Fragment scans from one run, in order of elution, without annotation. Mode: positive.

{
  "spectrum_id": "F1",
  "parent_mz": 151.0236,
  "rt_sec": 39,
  "peak_list": [[66.020,278],[68.981,999],[69.983,135],[70.978,102],[82.013,210],[83.016,62],[86.993,278],[110.009,405],[111.009,62],[128.019,187]]
}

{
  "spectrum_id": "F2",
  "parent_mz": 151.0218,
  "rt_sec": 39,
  "peak_list": [[66.019,388],[68.983,999],[69.983,110],[70.979,79],[82.013,256],[86.991,280],[96.990,64],[110.011,480],[112.005,104],[128.019,322]]
}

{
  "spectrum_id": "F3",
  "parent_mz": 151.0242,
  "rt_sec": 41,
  "peak_list": [[66.019,275],[68.982,999],[69.984,159],[70.980,88],[82.014,173],[86.991,240],[96.988,100],[105.001,65],[110.009,459],[128.019,296]]
}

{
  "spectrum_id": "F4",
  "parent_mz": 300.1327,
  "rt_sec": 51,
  "peak_list": [[70.064,25],[99.040,27],[121.065,999],[122.069,100],[144.059,28],[150.091,107],[162.069,82],[264.117,63],[282.131,326],[283.129,56]]
}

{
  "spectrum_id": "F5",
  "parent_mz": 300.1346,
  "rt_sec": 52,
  "peak_list": [[91.055,41],[93.070,49],[121.065,999],[122.069,128],[127.035,36],[144.066,72],[150.091,97],[162.078,74],[264.116,53],[282.131,349]]
}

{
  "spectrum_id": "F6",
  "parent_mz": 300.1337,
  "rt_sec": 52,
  "peak_list": [[93.071,56],[96.050,45],[118.095,39],[121.067,999],[122.071,112],[150.089,125],[162.076,74],[265.133,54],[282.139,306],[283.144,59]]
}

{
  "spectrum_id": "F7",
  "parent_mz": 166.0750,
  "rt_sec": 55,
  "peak_list": [[77.037,175],[79.055,75],[91.055,357],[93.069,97],[95.050,120],[103.055,576],[104.058,76],[107.047,47],[120.080,999],[121.082,90]]
}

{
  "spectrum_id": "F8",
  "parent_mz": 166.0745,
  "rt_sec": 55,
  "peak_list": [[77.038,189],[79.054,77],[91.054,337],[93.071,69],[95.050,96],[103.054,663],[104.060,74],[107.050,42],[120.081,999],[121.085,70]]
}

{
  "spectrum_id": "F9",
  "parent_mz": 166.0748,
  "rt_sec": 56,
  "peak_list": [[77.039,160],[79.053,81],[91.054,264],[93.069,108],[95.049,98],[103.054,610],[104.057,69],[120.081,999],[121.083,76],[123.045,55]]
}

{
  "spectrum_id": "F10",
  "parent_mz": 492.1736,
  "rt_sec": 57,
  "peak_list": [[120.081,403],[121.083,47],[165.064,30],[166.087,999],[167.091,128],[279.128,34],[400.104,35],[473.212,32]]
}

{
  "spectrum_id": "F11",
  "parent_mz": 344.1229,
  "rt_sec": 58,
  "peak_list": [[85.031,108],[103.055,126],[121.066,121],[123.043,715],[124.051,80],[147.045,999],[148.045,119],[152.059,159],[165.056,764],[299.138,97]]
}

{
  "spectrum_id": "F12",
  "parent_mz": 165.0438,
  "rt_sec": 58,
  "peak_list": [[77.038,335],[78.041,69],[79.055,108],[91.054,771],[93.068,83],[95.048,243],[103.054,985],[120.081,999],[121.086,113],[123.046,129]]
}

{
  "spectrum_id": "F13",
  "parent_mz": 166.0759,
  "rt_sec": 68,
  "peak_list": [[77.037,135],[79.057,73],[91.054,182],[93.072,86],[95.053,55],[103.054,510],[104.059,60],[107.046,50],[120.082,999],[121.081,130]]
}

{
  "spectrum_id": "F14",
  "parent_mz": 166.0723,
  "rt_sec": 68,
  "peak_list": [[77.040,52],[79.056,143],[81.070,41],[91.057,172],[93.072,53],[103.053,567],[104.056,92],[107.050,73],[120.081,999],[121.079,115]]
}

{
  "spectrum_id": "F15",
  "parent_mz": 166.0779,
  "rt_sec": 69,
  "peak_list": [[77.037,61],[79.052,124],[91.055,97],[93.068,92],[95.052,67],[103.054,467],[104.053,77],[107.052,48],[120.082,999],[121.084,55]]
}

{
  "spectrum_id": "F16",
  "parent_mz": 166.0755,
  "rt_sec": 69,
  "peak_list": [[77.038,80],[91.055,200],[93.070,131],[95.061,40],[103.055,611],[104.058,48],[107.051,48],[118.086,35],[120.080,999],[121.082,109]]
}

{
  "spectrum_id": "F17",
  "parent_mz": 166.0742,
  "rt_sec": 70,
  "peak_list": [[77.040,116],[79.055,73],[91.051,137],[92.056,25],[93.073,73],[103.055,462],[104.059,42],[107.049,60],[120.081,999],[121.085,140]]
}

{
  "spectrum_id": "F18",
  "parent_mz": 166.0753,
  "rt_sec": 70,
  "peak_list": [[77.038,102],[79.052,83],[91.053,101],[92.049,27],[93.069,84],[95.049,31],[103.055,374],[105.045,38],[120.081,999],[121.084,59]]
}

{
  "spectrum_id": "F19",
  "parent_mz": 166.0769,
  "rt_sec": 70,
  "peak_list": [[77.038,85],[79.053,69],[91.057,57],[93.069,132],[95.052,41],[103.054,492],[104.058,39],[107.051,31],[120.081,999],[121.084,100]]
}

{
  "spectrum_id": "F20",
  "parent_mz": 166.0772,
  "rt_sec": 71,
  "peak_list": [[77.038,44],[79.056,68],[91.055,137],[93.068,133],[95.047,26],[103.054,496],[104.055,45],[107.052,27],[120.081,999],[121.083,80]]
}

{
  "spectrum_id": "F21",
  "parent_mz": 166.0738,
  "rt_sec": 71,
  "peak_list": [[77.039,89],[79.054,62],[91.055,159],[93.070,78],[103.054,538],[104.060,63],[105.041,44],[119.074,38],[120.080,999],[121.085,136]]
}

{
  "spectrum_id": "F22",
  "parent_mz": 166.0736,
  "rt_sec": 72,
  "peak_list": [[77.038,134],[79.054,97],[91.056,86],[93.070,127],[103.055,586],[104.061,50],[107.047,50],[118.061,28],[120.081,999],[121.085,64]]
}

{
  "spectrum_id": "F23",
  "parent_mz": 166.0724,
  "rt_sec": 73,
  "peak_list": [[77.042,109],[79.053,65],[89.040,27],[91.055,103],[93.070,102],[103.056,494],[104.060,75],[107.049,43],[120.082,999],[121.085,132]]
}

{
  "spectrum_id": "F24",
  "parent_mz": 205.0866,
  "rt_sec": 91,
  "peak_list": [[118.064,999],[119.065,102],[130.066,98],[132.087,209],[143.073,189],[144.081,338],[146.060,603],[159.090,120],[170.063,108],[188.071,146]]
}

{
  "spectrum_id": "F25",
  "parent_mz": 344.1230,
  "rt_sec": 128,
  "peak_list": [[85.027,228],[97.029,53],[103.054,228],[121.065,134],[123.045,474],[124.042,40],[147.044,999],[148.041,62],[165.055,659],[178.978,44]]
}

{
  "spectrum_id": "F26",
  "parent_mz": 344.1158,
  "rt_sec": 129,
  "peak_list": [[85.030,63],[103.053,132],[121.065,99],[123.046,561],[145.051,73],[147.044,999],[147.092,62],[148.047,120],[165.055,595],[166.058,89]]
}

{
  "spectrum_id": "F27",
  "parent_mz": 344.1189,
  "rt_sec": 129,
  "peak_list": [[103.053,152],[104.057,58],[121.065,76],[123.044,675],[124.046,93],[145.048,67],[147.045,999],[148.048,81],[165.054,736],[166.058,97]]
}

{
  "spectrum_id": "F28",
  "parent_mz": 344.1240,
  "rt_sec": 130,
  "peak_list": [[69.031,62],[85.027,205],[97.039,64],[103.057,44],[121.065,114],[123.044,472],[147.044,999],[148.046,162],[165.054,585],[166.060,58]]
}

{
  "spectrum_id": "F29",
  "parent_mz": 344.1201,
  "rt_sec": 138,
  "peak_list": [[85.027,71],[103.052,157],[121.064,71],[123.044,597],[127.038,31],[145.053,48],[147.044,999],[148.048,102],[165.056,706],[166.062,65]]
}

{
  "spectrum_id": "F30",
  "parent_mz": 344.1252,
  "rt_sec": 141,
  "peak_list": [[85.029,127],[91.051,39],[103.053,106],[121.063,113],[123.045,527],[124.049,62],[147.044,999],[148.054,47],[165.054,799],[166.060,67]]
}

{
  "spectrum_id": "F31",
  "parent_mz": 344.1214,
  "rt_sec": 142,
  "peak_list": [[85.027,108],[91.054,62],[103.053,134],[121.066,52],[123.045,622],[124.048,78],[147.044,999],[148.047,129],[165.055,916],[166.057,115]]
}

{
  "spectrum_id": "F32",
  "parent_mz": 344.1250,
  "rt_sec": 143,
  "peak_list": [[85.028,85],[103.056,86],[121.066,92],[123.043,571],[124.048,64],[127.035,43],[147.044,999],[148.045,72],[165.056,704],[166.063,51]]
}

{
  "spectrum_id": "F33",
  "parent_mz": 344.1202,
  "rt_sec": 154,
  "peak_list": [[85.027,79],[91.053,49],[103.054,161],[121.063,96],[123.045,598],[127.038,37],[147.044,999],[148.048,108],[165.055,723],[166.058,94]]
}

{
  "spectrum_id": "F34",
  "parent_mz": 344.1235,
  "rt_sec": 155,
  "peak_list": [[69.035,22],[85.028,96],[103.054,106],[121.064,82],[123.044,594],[124.049,66],[147.044,999],[148.048,131],[165.055,730],[166.059,76]]
}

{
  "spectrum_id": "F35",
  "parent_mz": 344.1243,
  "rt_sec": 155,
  "peak_list": [[85.027,90],[97.028,29],[103.053,79],[121.065,82],[123.044,588],[124.049,42],[147.044,999],[148.047,101],[165.055,627],[166.058,76]]
}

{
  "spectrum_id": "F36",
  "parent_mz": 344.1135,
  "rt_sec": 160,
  "peak_list": [[85.030,77],[91.053,39],[103.054,91],[121.065,63],[123.044,453],[124.047,46],[147.044,999],[148.049,80],[165.054,586],[166.058,88]]
}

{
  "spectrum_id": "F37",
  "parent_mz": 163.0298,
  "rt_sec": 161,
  "peak_list": [[65.041,80],[77.038,229],[91.054,999],[95.050,374],[102.051,69],[103.054,541],[119.046,36],[121.093,34],[123.044,182],[147.046,98]]
}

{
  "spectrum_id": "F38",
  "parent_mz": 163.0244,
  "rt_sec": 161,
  "peak_list": [[65.036,102],[77.039,466],[89.040,74],[91.054,999],[95.049,236],[103.054,825],[105.059,63],[117.031,71],[123.042,316],[147.042,63]]
}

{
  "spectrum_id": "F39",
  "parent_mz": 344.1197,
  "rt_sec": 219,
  "peak_list": [[69.028,35],[85.031,60],[103.054,224],[121.068,42],[123.044,532],[124.051,51],[147.044,999],[148.049,137],[165.056,795],[166.059,111]]
}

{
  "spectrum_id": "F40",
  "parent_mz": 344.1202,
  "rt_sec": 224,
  "peak_list": [[85.029,74],[91.051,28],[103.055,169],[121.065,100],[123.044,659],[147.044,999],[148.048,113],[165.055,616],[166.057,101],[166.094,35]]
}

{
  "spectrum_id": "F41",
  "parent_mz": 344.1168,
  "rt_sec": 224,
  "peak_list": [[103.053,118],[104.065,26],[121.067,40],[123.044,548],[124.048,69],[147.045,999],[148.050,103],[149.061,28],[165.056,661],[166.058,79]]
}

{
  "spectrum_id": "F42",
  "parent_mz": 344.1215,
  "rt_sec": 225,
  "peak_list": [[85.027,58],[103.054,102],[121.063,84],[123.045,428],[124.045,57],[145.048,83],[147.044,999],[148.050,85],[165.055,585],[166.059,74]]
}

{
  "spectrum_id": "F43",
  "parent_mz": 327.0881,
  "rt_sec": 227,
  "peak_list": [[103.056,196],[121.067,60],[123.044,710],[124.051,94],[147.043,999],[148.044,175],[163.028,60],[165.053,675],[166.048,95],[188.110,50]]
}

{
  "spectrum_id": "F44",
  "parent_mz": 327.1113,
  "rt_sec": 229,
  "peak_list": [[103.054,180],[121.065,85],[123.044,499],[125.044,45],[147.044,999],[148.045,75],[165.056,708],[166.057,65]]
}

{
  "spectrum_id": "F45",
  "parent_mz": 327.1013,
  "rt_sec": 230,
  "peak_list": [[103.056,244],[121.065,151],[123.044,696],[124.051,57],[147.043,999],[148.047,55],[148.069,60],[165.056,506],[166.056,47],[188.940,59]]
}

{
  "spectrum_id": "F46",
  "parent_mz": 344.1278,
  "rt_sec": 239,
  "peak_list": [[85.029,73],[103.054,223],[121.064,117],[123.044,622],[124.050,36],[147.044,999],[148.049,85],[149.055,31],[165.054,920],[166.055,92]]
}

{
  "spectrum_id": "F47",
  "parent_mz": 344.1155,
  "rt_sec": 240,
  "peak_list": [[85.029,52],[91.052,47],[103.055,70],[121.064,128],[123.044,664],[124.051,39],[147.043,999],[148.046,131],[165.055,743],[166.058,107]]
}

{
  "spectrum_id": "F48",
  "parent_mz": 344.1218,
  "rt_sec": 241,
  "peak_list": [[85.027,40],[103.055,156],[121.064,153],[123.045,608],[124.047,84],[147.044,999],[148.049,94],[149.056,28],[165.055,761],[166.054,65]]
}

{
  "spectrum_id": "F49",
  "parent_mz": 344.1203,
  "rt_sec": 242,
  "peak_list": [[77.039,25],[85.030,36],[103.055,107],[121.065,73],[123.044,452],[124.045,32],[147.044,999],[148.046,109],[165.055,840],[166.059,77]]
}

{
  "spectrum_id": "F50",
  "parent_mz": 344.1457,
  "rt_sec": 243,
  "peak_list": [[91.053,41],[103.054,114],[107.048,53],[121.062,122],[123.044,498],[124.048,73],[147.044,999],[148.047,67],[165.054,824],[166.060,69]]
}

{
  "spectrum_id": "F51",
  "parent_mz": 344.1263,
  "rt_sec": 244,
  "peak_list": [[85.029,71],[103.055,88],[121.065,117],[123.045,466],[124.050,57],[147.044,999],[148.048,73],[149.056,92],[165.053,851],[166.060,102]]
}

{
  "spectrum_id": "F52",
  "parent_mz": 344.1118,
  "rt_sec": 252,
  "peak_list": [[85.034,28],[91.053,41],[103.054,158],[121.066,116],[123.044,575],[124.046,41],[147.044,999],[148.049,117],[165.057,750],[166.061,129]]
}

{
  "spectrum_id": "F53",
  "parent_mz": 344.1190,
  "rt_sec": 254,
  "peak_list": [[85.026,78],[103.053,129],[121.062,86],[123.044,516],[124.047,35],[147.044,999],[147.138,32],[148.048,143],[165.056,750],[166.066,56]]
}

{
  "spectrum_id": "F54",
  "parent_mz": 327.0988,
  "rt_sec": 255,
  "peak_list": [[91.054,57],[93.069,46],[103.056,255],[121.064,89],[123.044,587],[124.049,58],[144.057,62],[147.046,999],[165.055,547],[166.056,55]]
}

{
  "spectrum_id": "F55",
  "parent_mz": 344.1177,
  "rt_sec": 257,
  "peak_list": [[85.034,50],[103.053,205],[104.056,35],[121.062,67],[123.044,505],[124.048,58],[147.044,999],[148.049,45],[165.055,654],[166.059,65]]
}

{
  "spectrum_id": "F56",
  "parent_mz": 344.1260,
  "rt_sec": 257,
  "peak_list": [[85.026,33],[91.051,52],[103.056,125],[121.063,94],[123.044,563],[124.052,36],[147.044,999],[148.045,144],[165.056,855],[166.057,70]]
}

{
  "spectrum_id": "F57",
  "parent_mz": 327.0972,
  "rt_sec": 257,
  "peak_list": [[91.052,50],[103.053,271],[104.055,67],[121.065,181],[123.047,684],[124.047,87],[147.045,999],[148.049,154],[165.055,716],[166.055,122]]
}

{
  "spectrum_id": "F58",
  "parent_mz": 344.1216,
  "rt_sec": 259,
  "peak_list": [[97.025,34],[103.054,171],[121.066,109],[123.045,623],[124.048,83],[147.044,999],[148.048,129],[149.049,38],[165.055,881],[166.060,110]]
}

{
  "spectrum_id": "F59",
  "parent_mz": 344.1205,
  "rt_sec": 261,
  "peak_list": [[85.028,45],[97.028,43],[103.052,105],[121.065,90],[123.045,660],[124.046,67],[147.045,999],[148.048,84],[165.055,972],[166.054,75]]
}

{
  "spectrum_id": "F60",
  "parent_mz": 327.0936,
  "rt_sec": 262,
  "peak_list": [[85.026,57],[95.048,52],[103.056,211],[104.054,82],[121.066,93],[123.044,825],[147.044,999],[148.044,108],[165.055,714],[166.058,66]]
}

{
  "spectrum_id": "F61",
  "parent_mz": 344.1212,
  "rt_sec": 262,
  "peak_list": [[85.028,66],[103.053,154],[121.062,58],[121.104,31],[123.043,555],[124.047,58],[147.044,999],[148.052,110],[165.055,721],[166.059,74]]
}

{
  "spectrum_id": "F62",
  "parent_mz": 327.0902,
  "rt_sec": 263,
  "peak_list": [[85.027,72],[103.055,176],[109.032,58],[121.067,91],[123.045,791],[124.050,76],[147.044,999],[148.046,128],[165.056,702],[166.054,93]]
}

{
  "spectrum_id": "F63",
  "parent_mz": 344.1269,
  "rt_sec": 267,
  "peak_list": [[85.032,33],[91.053,24],[103.053,94],[121.065,108],[123.045,569],[124.051,39],[147.044,999],[148.047,90],[165.055,898],[166.057,56]]
}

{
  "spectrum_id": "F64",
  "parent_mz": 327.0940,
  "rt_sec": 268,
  "peak_list": [[85.028,38],[91.052,48],[103.055,192],[121.064,77],[123.044,781],[124.047,87],[147.044,999],[148.047,154],[165.054,828],[166.059,85]]
}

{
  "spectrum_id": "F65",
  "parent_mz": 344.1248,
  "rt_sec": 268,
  "peak_list": [[85.030,30],[103.056,121],[121.065,87],[123.044,651],[124.048,50],[127.040,32],[147.044,999],[148.050,86],[165.054,753],[166.058,110]]
}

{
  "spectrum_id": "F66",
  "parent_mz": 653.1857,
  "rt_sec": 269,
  "peak_list": [[121.060,23],[123.047,50],[147.044,164],[148.055,20],[163.060,36],[165.054,999],[166.057,134],[253.099,18],[309.093,23],[327.105,44]]
}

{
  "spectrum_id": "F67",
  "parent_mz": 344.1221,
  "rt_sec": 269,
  "peak_list": [[77.037,32],[85.027,80],[103.055,88],[121.065,82],[123.044,605],[145.051,32],[147.044,999],[148.047,82],[165.055,759],[166.058,77]]
}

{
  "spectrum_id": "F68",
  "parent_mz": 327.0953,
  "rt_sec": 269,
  "peak_list": [[85.028,43],[103.053,278],[121.067,124],[123.044,574],[124.044,72],[147.045,999],[148.046,153],[165.055,657],[165.108,39],[166.060,82]]
}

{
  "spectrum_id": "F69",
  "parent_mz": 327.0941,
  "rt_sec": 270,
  "peak_list": [[85.027,33],[91.058,25],[95.048,24],[103.052,197],[121.066,79],[123.045,487],[147.044,999],[148.049,77],[165.054,554],[166.058,71]]
}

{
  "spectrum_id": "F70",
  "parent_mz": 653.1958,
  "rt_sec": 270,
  "peak_list": [[103.056,12],[123.045,35],[124.044,11],[145.047,16],[147.045,111],[165.055,999],[166.058,104],[167.090,16],[309.106,15],[327.104,31]]
}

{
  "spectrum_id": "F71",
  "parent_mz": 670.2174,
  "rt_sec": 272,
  "peak_list": [[147.044,45],[165.055,999],[166.059,83],[309.097,27],[327.106,119],[328.110,24],[344.130,111],[345.139,16]]
}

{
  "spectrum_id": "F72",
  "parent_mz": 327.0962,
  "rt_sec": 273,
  "peak_list": [[95.051,30],[103.054,208],[104.056,43],[121.066,112],[123.044,608],[124.050,57],[147.045,999],[148.048,94],[165.054,673],[166.061,67]]
}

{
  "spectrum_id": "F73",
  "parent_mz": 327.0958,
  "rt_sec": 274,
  "peak_list": [[85.027,16],[91.055,54],[103.055,268],[121.066,90],[123.045,593],[124.047,32],[147.044,999],[148.049,101],[165.054,742],[166.056,46]]
}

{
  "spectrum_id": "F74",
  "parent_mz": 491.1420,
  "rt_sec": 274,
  "peak_list": [[85.030,65],[87.048,63],[123.046,103],[145.048,102],[147.045,312],[148.057,66],[163.066,68],[165.056,999],[165.105,44],[166.055,208]]
}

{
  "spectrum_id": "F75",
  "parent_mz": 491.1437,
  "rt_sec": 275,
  "peak_list": [[85.049,94],[123.044,138],[145.050,106],[146.057,44],[147.045,241],[163.078,57],[165.056,999],[166.058,145]]
}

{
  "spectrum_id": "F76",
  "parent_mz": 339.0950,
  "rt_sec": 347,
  "peak_list": [[97.025,147],[99.045,71],[117.033,106],[121.067,60],[137.057,59],[137.119,55],[145.030,338],[177.056,999],[178.062,105],[179.063,70]]
}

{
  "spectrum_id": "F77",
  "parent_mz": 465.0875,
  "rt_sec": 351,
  "peak_list": [[61.026,55],[85.027,238],[97.028,51],[105.080,47],[145.047,48],[191.148,53],[287.047,49],[287.092,65],[303.049,999],[304.048,148]]
}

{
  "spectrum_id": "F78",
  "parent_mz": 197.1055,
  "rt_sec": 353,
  "peak_list": [[67.053,167],[91.054,524],[93.070,294],[105.071,436],[107.086,562],[109.067,165],[119.090,174],[133.103,999],[161.093,356],[179.108,291]]
}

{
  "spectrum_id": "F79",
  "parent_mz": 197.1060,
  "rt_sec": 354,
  "peak_list": [[77.038,128],[79.055,171],[91.055,626],[93.070,441],[105.071,641],[107.085,999],[133.102,913],[135.115,135],[161.096,294],[179.105,205]]
}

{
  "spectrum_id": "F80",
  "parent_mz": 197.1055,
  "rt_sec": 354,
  "peak_list": [[91.055,428],[93.070,343],[95.050,194],[105.069,752],[107.086,809],[109.066,147],[119.086,163],[133.102,999],[161.096,221],[179.107,238]]
}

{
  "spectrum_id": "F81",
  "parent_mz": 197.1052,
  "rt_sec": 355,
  "peak_list": [[79.054,145],[91.054,502],[93.070,236],[95.047,133],[105.070,339],[107.084,730],[119.083,134],[133.102,999],[161.096,162],[179.107,331]]
}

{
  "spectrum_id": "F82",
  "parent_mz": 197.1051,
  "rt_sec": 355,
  "peak_list": [[77.039,158],[79.053,176],[81.070,187],[91.053,500],[93.071,341],[105.069,786],[107.086,694],[133.101,999],[161.095,214],[179.105,338]]
}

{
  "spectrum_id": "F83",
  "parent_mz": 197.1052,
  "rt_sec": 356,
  "peak_list": [[91.055,516],[93.070,345],[105.071,686],[107.086,741],[109.099,194],[119.083,209],[133.102,999],[135.114,215],[161.096,185],[179.107,298]]
}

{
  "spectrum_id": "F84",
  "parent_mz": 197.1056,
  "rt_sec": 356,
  "peak_list": [[91.054,468],[93.070,260],[95.050,201],[105.069,531],[107.085,630],[119.084,124],[133.100,999],[135.116,112],[161.099,166],[179.106,249]]
}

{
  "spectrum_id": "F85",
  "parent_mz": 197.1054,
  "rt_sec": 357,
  "peak_list": [[81.067,106],[91.053,396],[93.071,319],[105.070,591],[107.086,619],[119.086,163],[123.114,138],[133.100,999],[161.095,220],[179.106,202]]
}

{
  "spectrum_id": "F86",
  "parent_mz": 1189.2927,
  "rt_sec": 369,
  "peak_list": [[287.060,286],[433.146,48],[449.107,276],[450.115,85],[450.169,53],[595.165,999],[596.178,175],[597.174,64],[597.234,57]]
}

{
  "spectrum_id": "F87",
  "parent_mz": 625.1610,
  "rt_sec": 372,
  "peak_list": [[71.048,63],[85.029,109],[129.055,85],[147.068,36],[219.094,34],[287.057,46],[317.068,999],[318.068,200],[319.077,55],[480.106,35]]
}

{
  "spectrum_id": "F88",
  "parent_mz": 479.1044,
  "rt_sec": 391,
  "peak_list": [[61.031,16],[69.034,16],[85.029,102],[91.049,19],[97.028,16],[127.039,55],[145.047,60],[317.066,999],[318.066,198],[319.072,34]]
}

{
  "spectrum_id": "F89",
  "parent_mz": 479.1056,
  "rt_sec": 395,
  "peak_list": [[69.034,12],[85.028,110],[91.040,22],[97.028,41],[99.045,12],[127.038,53],[145.048,26],[317.065,999],[318.070,159],[319.066,17]]
}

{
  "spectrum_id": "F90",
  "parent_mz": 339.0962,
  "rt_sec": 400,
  "peak_list": [[69.035,53],[85.026,66],[97.029,55],[117.029,50],[137.059,125],[145.026,473],[168.992,57],[175.088,61],[177.053,999],[178.056,157]]
}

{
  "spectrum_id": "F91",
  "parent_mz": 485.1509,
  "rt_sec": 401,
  "peak_list": [[71.049,228],[85.028,392],[129.055,255],[145.039,64],[147.068,121],[177.055,999],[178.059,104],[179.074,79],[270.080,66],[339.110,120]]
}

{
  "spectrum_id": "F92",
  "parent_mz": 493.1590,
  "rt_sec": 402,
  "peak_list": [[117.035,44],[145.023,55],[177.055,999],[178.061,116],[195.067,61],[339.104,339],[340.104,51],[341.133,63],[358.098,61],[491.306,109]]
}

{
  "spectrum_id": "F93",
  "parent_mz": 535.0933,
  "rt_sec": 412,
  "peak_list": [[85.027,82],[87.021,58],[109.027,152],[127.036,259],[135.048,51],[145.051,73],[159.026,112],[287.055,999],[288.059,175],[322.664,59]]
}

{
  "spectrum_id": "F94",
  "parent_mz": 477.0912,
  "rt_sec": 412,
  "peak_list": [[127.037,52],[137.127,58],[293.278,67],[301.069,999],[302.093,113],[317.066,208],[318.088,69]]
}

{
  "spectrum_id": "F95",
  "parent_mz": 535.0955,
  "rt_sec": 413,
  "peak_list": [[69.042,57],[85.031,141],[97.030,50],[105.017,62],[109.027,155],[127.036,167],[159.035,100],[287.054,999],[287.146,96],[288.057,174]]
}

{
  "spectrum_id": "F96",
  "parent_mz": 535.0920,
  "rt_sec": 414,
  "peak_list": [[85.028,160],[87.006,54],[105.020,75],[109.029,130],[127.040,195],[145.052,90],[159.029,121],[278.142,41],[287.055,999],[288.060,242]]
}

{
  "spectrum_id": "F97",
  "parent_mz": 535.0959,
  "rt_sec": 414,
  "peak_list": [[85.030,72],[87.008,51],[99.041,57],[105.021,52],[109.031,95],[127.039,122],[145.052,53],[231.051,46],[287.056,999],[288.065,154]]
}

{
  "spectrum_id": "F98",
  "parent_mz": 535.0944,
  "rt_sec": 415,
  "peak_list": [[81.034,43],[85.027,65],[105.022,109],[109.028,116],[127.036,191],[159.031,63],[231.055,92],[287.054,999],[288.063,179],[311.030,42]]
}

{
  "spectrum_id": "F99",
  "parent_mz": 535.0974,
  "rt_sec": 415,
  "peak_list": [[87.005,62],[97.028,51],[109.029,105],[127.038,176],[145.049,64],[147.027,62],[159.031,88],[231.053,56],[287.055,999],[288.058,146]]
}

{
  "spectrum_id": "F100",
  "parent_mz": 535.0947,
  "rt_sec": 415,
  "peak_list": [[69.036,46],[85.027,123],[105.020,65],[109.026,85],[127.042,89],[128.037,41],[145.048,78],[159.031,96],[287.054,999],[288.056,211]]
}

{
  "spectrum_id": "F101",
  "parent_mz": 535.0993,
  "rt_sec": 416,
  "peak_list": [[85.027,132],[105.020,41],[109.029,105],[127.039,175],[128.042,34],[145.051,88],[159.031,74],[231.049,41],[287.056,999],[288.058,224]]
}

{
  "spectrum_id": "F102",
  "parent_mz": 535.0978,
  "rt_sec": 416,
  "peak_list": [[81.041,40],[85.026,41],[97.030,26],[105.023,29],[109.028,82],[127.037,166],[145.052,59],[159.030,61],[287.055,999],[288.057,151]]
}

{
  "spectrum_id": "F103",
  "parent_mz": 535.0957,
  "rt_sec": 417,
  "peak_list": [[85.028,76],[97.032,41],[105.016,44],[109.026,67],[127.037,145],[145.049,78],[159.028,106],[231.072,30],[287.055,999],[288.060,138]]
}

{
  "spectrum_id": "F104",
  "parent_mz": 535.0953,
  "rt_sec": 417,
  "peak_list": [[81.033,45],[85.027,118],[105.017,56],[109.027,77],[127.038,180],[145.046,56],[159.030,123],[231.055,63],[287.055,999],[288.059,147]]
}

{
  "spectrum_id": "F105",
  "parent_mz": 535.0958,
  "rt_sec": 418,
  "peak_list": [[81.035,37],[85.030,119],[105.020,33],[109.027,67],[127.038,169],[145.048,70],[159.029,84],[231.050,85],[287.055,999],[288.058,186]]
}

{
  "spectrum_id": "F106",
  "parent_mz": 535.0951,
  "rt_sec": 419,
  "peak_list": [[85.028,107],[87.006,49],[97.028,53],[105.020,78],[127.039,231],[145.051,104],[146.053,71],[159.026,102],[287.057,999],[288.058,147]]
}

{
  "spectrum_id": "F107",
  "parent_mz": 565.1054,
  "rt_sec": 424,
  "peak_list": [[69.031,45],[85.026,92],[105.017,44],[109.026,97],[127.038,191],[145.052,86],[159.026,46],[231.054,44],[317.063,999],[318.075,139]]
}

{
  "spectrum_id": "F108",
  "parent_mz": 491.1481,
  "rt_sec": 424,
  "peak_list": [[97.027,94],[117.032,61],[153.056,74],[177.054,999],[178.052,94],[195.064,81],[331.078,287],[332.124,81],[339.110,193],[340.136,74]]
}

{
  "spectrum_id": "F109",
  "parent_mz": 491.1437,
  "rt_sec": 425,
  "peak_list": [[97.029,107],[145.034,88],[153.051,61],[177.055,999],[178.061,107],[195.064,74],[331.080,295],[331.135,66],[333.126,53],[339.107,367]]
}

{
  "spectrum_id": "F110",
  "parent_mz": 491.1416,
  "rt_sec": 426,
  "peak_list": [[97.031,41],[135.037,47],[153.059,44],[177.054,999],[178.059,155],[195.066,51],[331.082,116],[339.106,214],[340.114,59]]
}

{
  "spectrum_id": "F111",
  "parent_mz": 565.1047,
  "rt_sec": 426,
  "peak_list": [[69.032,56],[85.027,129],[87.007,42],[109.029,107],[127.039,162],[145.047,45],[159.028,84],[317.066,999],[318.066,248],[319.071,48]]
}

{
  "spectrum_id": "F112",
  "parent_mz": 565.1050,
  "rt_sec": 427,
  "peak_list": [[85.028,84],[97.026,35],[105.020,37],[109.027,84],[127.039,153],[145.050,65],[159.028,70],[317.067,999],[318.069,205],[319.070,36]]
}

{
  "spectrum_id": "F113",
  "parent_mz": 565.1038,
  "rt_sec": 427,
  "peak_list": [[85.028,91],[99.043,41],[105.018,46],[109.030,44],[127.039,154],[145.049,43],[159.030,69],[231.049,35],[317.065,999],[318.068,182]]
}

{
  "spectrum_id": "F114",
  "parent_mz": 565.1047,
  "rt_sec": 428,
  "peak_list": [[85.028,57],[97.028,46],[105.016,41],[109.028,61],[127.039,174],[145.049,70],[159.028,54],[231.050,40],[317.064,999],[318.069,173]]
}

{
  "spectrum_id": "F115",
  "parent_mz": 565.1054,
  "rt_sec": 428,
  "peak_list": [[69.034,42],[85.028,107],[105.018,61],[109.028,82],[127.039,146],[145.051,68],[159.030,81],[317.065,999],[318.067,160],[319.072,30]]
}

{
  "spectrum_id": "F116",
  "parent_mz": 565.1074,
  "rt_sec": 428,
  "peak_list": [[81.033,29],[85.030,62],[105.020,35],[109.027,77],[127.041,110],[145.049,69],[159.028,46],[317.066,999],[318.067,178],[319.063,31]]
}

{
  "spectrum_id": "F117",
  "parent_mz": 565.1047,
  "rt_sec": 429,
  "peak_list": [[69.034,32],[85.028,99],[105.017,54],[109.028,82],[127.040,164],[145.050,85],[159.029,80],[231.048,32],[317.064,999],[318.069,192]]
}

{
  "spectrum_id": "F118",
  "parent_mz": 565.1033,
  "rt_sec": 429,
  "peak_list": [[85.028,113],[97.027,41],[105.019,58],[109.029,69],[127.039,160],[145.049,77],[159.030,69],[231.048,46],[317.066,999],[318.070,159]]
}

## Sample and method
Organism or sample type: Eremophila acrida
Instrument: micrOTOF-Q II
Study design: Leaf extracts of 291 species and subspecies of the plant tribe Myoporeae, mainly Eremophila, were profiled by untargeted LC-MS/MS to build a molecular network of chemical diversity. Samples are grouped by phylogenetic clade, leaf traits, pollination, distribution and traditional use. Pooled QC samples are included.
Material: leaf extract
Phylogenetic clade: h12
Setting: eremean
Study: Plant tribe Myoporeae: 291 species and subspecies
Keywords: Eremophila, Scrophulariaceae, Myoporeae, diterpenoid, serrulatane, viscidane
